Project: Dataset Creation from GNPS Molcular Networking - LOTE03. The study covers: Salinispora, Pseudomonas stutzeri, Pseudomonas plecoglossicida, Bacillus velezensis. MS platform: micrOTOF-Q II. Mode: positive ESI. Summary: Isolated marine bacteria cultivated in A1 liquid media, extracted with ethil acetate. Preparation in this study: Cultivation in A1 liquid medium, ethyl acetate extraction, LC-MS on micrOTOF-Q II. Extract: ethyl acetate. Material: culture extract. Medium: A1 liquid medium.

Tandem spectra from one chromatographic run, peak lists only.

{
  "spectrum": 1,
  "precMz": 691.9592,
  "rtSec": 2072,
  "peakList": [[117.0810, 38], [291.2005, 36], [349.2613, 80], [369.3731, 61], [388.2637, 45], [407.2949, 100], [426.2993, 44], [429.3775, 50], [465.3538, 56], [530.4725, 64], [531.4584, 87], [540.4163, 44], [556.4092, 47], [689.5078, 72]]
}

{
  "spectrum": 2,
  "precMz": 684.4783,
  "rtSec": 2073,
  "peakList": [[117.0810, 36], [300.3027, 32], [317.7155, 29], [318.1994, 35], [329.2908, 30], [338.2450, 39], [341.3524, 100], [342.3396, 27], [371.2326, 27], [385.3653, 62], [417.2684, 27], [429.3956, 29], [517.4366, 38], [657.4039, 28]]
}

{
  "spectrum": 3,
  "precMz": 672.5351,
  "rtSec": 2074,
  "peakList": [[121.0633, 11], [291.2278, 14], [327.3311, 8], [335.2672, 10], [403.2288, 18], [417.3589, 12], [459.2918, 7], [529.3723, 88], [530.3716, 28], [531.3734, 9], [655.5092, 39], [656.5231, 41], [670.5082, 8], [672.5414, 100]]
}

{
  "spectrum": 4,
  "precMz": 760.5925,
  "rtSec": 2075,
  "peakList": [[101.0583, 3], [269.1667, 3], [291.2246, 6], [311.3287, 4], [320.1711, 3], [324.7876, 4], [331.2542, 3], [352.8939, 3], [505.3277, 4], [606.8753, 4], [617.4156, 22], [743.5653, 19], [744.5452, 7], [760.5878, 100]]
}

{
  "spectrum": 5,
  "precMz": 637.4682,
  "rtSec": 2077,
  "peakList": [[297.3062, 45], [309.1951, 50], [341.3437, 97], [342.3555, 51], [355.8100, 26], [385.3661, 100], [386.3780, 29], [397.2426, 26], [441.2789, 39], [606.3828, 21], [623.5151, 26], [634.5063, 46], [635.4307, 68], [635.6289, 28]]
}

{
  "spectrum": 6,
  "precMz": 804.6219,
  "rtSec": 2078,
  "peakList": [[125.1250, 13], [285.0037, 12], [317.1325, 10], [341.3311, 11], [379.2735, 10], [385.2337, 10], [461.2844, 13], [483.3836, 10], [661.4384, 16], [662.4445, 14], [752.4609, 10], [787.5760, 16], [788.5637, 15], [804.6216, 100]]
}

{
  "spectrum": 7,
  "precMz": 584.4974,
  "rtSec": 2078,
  "peakList": [[283.2544, 6], [291.2249, 5], [315.1746, 29], [316.1791, 15], [371.2064, 5], [441.3136, 100], [441.4783, 7], [442.3252, 20], [443.3251, 6], [567.4557, 10], [568.4797, 6], [582.4218, 11], [582.5635, 15], [584.4998, 55]]
}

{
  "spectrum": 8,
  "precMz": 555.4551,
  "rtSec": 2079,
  "peakList": [[283.1777, 2], [285.2865, 3], [300.2669, 1], [301.2509, 1], [325.2123, 2], [344.3101, 3], [371.2201, 5], [372.2259, 2], [465.1022, 2], [513.3948, 2], [534.4225, 2], [552.6029, 7], [553.5721, 3], [555.4607, 100]]
}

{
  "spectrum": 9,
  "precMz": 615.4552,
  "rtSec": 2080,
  "peakList": [[341.3377, 42], [359.2091, 88], [360.1964, 29], [385.3519, 31], [403.3614, 30], [415.2552, 72], [447.3739, 56], [471.3200, 100], [472.3432, 30], [485.3547, 91], [486.3594, 48], [597.4811, 58], [597.6871, 35], [613.5179, 32]]
}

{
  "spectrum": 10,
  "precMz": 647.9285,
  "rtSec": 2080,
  "peakList": [[262.1168, 14], [307.2725, 25], [322.1374, 17], [325.3210, 13], [370.2028, 14], [385.3594, 14], [405.3643, 13], [427.3782, 20], [439.2850, 14], [459.2979, 19], [608.4288, 13], [626.9523, 13], [633.5005, 14], [645.4870, 100]]
}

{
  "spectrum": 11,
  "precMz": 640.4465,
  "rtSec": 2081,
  "peakList": [[111.1160, 53], [299.3001, 100], [341.3341, 59], [343.3398, 64], [353.2231, 51], [385.3541, 43], [386.3574, 68], [421.2336, 46], [431.3646, 31], [485.3594, 33], [489.4118, 44], [623.4969, 51], [624.4698, 32], [638.5056, 63]]
}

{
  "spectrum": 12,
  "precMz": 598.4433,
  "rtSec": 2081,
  "peakList": [[115.0655, 31], [117.1112, 28], [271.2516, 64], [299.2928, 91], [329.2996, 100], [343.3193, 34], [371.2455, 17], [415.2714, 37], [445.2582, 19], [482.3878, 21], [493.5864, 21], [579.4672, 41], [595.5750, 18], [596.4882, 75]]
}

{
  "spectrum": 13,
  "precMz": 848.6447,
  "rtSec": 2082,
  "peakList": [[109.0648, 22], [133.0909, 36], [275.2134, 28], [298.1959, 19], [310.1977, 25], [311.3152, 23], [369.3746, 33], [427.4024, 18], [447.3022, 17], [561.3174, 17], [678.4803, 18], [706.4880, 23], [832.5913, 37], [848.6426, 100]]
}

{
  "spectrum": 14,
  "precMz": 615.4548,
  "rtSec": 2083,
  "peakList": [[297.3203, 49], [309.1926, 31], [341.3417, 57], [353.2142, 29], [359.1972, 36], [385.3665, 24], [397.2399, 24], [415.2721, 52], [471.3275, 52], [485.3483, 38], [547.3480, 29], [597.4649, 26], [613.4955, 41], [615.4539, 100]]
}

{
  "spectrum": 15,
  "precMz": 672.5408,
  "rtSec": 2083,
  "peakList": [[107.0424, 4], [121.0667, 4], [291.2294, 11], [338.3308, 6], [403.2292, 18], [404.2356, 4], [515.3466, 5], [529.3686, 100], [530.3708, 31], [531.4026, 4], [655.5207, 45], [656.5204, 25], [657.5059, 7], [672.5339, 73]]
}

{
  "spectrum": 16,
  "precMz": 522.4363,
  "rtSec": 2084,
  "peakList": [[103.0554, 85], [275.1353, 28], [298.3273, 41], [327.1840, 53], [341.3523, 32], [342.3474, 45], [385.3743, 40], [397.2863, 51], [477.3967, 44], [479.4274, 57], [505.4001, 94], [506.3857, 50], [520.3430, 34], [520.4869, 100]]
}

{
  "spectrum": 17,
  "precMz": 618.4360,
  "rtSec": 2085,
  "peakList": [[297.3053, 35], [335.2329, 34], [341.3381, 55], [342.3473, 35], [353.2027, 54], [371.2186, 36], [397.2449, 40], [405.3657, 40], [415.2437, 62], [473.3654, 54], [485.2880, 48], [615.4607, 93], [615.9891, 39], [616.5916, 100]]
}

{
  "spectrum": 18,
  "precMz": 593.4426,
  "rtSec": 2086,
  "peakList": [[299.2932, 99], [309.1900, 37], [329.2983, 36], [341.3546, 100], [343.3290, 64], [353.2257, 41], [377.2016, 44], [385.3630, 57], [397.2443, 71], [414.3608, 41], [568.4760, 68], [579.4926, 60], [590.4165, 56], [591.4719, 38]]
}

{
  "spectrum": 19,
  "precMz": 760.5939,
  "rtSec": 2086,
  "peakList": [[121.0647, 4], [275.2393, 2], [291.2266, 5], [417.3747, 3], [485.3264, 2], [491.3013, 3], [617.4248, 31], [618.4211, 8], [619.4062, 3], [620.4359, 2], [743.5658, 18], [744.5574, 12], [745.5526, 3], [760.5939, 100]]
}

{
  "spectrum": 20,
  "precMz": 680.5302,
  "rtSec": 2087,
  "peakList": [[94.0872, 3], [95.0807, 3], [117.0890, 4], [199.1635, 3], [291.2437, 4], [341.3362, 4], [553.3406, 3], [662.4431, 3], [662.6819, 3], [663.4659, 3], [665.5121, 4], [677.4913, 33], [678.5113, 39], [680.5231, 100]]
}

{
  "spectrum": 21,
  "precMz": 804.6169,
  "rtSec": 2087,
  "peakList": [[107.0683, 5], [121.0596, 12], [161.0923, 5], [289.2513, 8], [336.7484, 5], [341.3339, 6], [427.4020, 7], [443.3263, 5], [535.4548, 5], [661.4417, 25], [662.4521, 9], [787.6215, 16], [788.5696, 18], [804.6261, 100]]
}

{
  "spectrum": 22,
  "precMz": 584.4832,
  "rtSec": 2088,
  "peakList": [[291.2277, 4], [315.1805, 48], [316.1830, 9], [335.2662, 5], [371.2321, 7], [417.3816, 5], [441.3169, 100], [441.4831, 5], [442.3275, 37], [443.3239, 5], [567.4749, 15], [568.4522, 10], [582.5755, 8], [584.4853, 43]]
}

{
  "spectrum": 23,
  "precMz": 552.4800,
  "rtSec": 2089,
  "peakList": [[283.2919, 2], [284.2942, 4], [285.2722, 6], [286.2806, 3], [298.3466, 17], [299.3539, 5], [341.3390, 6], [342.3454, 2], [343.3140, 8], [344.3320, 4], [532.4030, 3], [535.4521, 5], [549.4202, 6], [550.6256, 100]]
}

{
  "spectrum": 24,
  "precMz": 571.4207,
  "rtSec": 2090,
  "peakList": [[309.1830, 22], [315.1949, 16], [341.3438, 17], [342.3391, 19], [371.2293, 44], [372.2501, 15], [385.3729, 20], [421.3051, 17], [427.3150, 19], [428.3189, 20], [547.3229, 26], [568.5314, 15], [569.5757, 14], [571.4215, 100]]
}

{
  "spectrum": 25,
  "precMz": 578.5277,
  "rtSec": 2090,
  "peakList": [[105.0730, 22], [111.1298, 22], [121.0467, 24], [311.3237, 66], [312.3380, 32], [341.3386, 25], [369.3718, 44], [370.3660, 57], [466.4423, 26], [561.4955, 80], [562.4946, 33], [575.4197, 26], [575.5073, 27], [576.5215, 100]]
}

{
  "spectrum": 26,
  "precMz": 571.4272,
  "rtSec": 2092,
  "peakList": [[117.0875, 51], [309.2011, 55], [315.1646, 31], [341.3320, 100], [353.2143, 59], [371.2143, 96], [372.2259, 53], [427.3105, 42], [529.9670, 29], [547.3250, 46], [553.4344, 33], [569.3767, 57], [569.4923, 49], [569.8239, 28]]
}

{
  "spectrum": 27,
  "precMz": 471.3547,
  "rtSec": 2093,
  "peakList": [[95.0841, 6], [104.0445, 3], [130.1594, 3], [147.0639, 3], [201.1455, 3], [203.1073, 4], [320.3653, 4], [330.2365, 3], [372.1553, 3], [452.3809, 4], [468.4913, 5], [468.8119, 3], [469.3642, 6], [471.3572, 100]]
}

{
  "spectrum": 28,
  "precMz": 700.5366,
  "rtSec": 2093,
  "peakList": [[285.2720, 5], [311.2926, 4], [315.2644, 8], [316.2807, 6], [329.3176, 4], [361.7806, 4], [373.3168, 9], [563.3488, 5], [565.3913, 4], [681.5147, 5], [686.5096, 4], [697.5261, 5], [698.5588, 14], [700.5431, 100]]
}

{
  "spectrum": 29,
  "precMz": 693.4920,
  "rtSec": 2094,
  "peakList": [[107.0844, 65], [291.2108, 49], [309.2672, 55], [311.3407, 65], [311.7305, 42], [349.2893, 47], [369.3746, 100], [389.2567, 39], [423.4087, 43], [425.3359, 45], [465.3311, 42], [541.3567, 44], [675.4862, 63], [691.4786, 73]]
}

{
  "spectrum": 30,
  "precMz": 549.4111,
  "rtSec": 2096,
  "peakList": [[133.0812, 12], [283.1806, 12], [283.2944, 21], [285.2726, 39], [296.3497, 11], [298.3392, 100], [341.3338, 52], [343.3120, 33], [353.2240, 19], [529.3926, 11], [531.4218, 16], [535.4380, 16], [546.4747, 19], [547.4205, 97]]
}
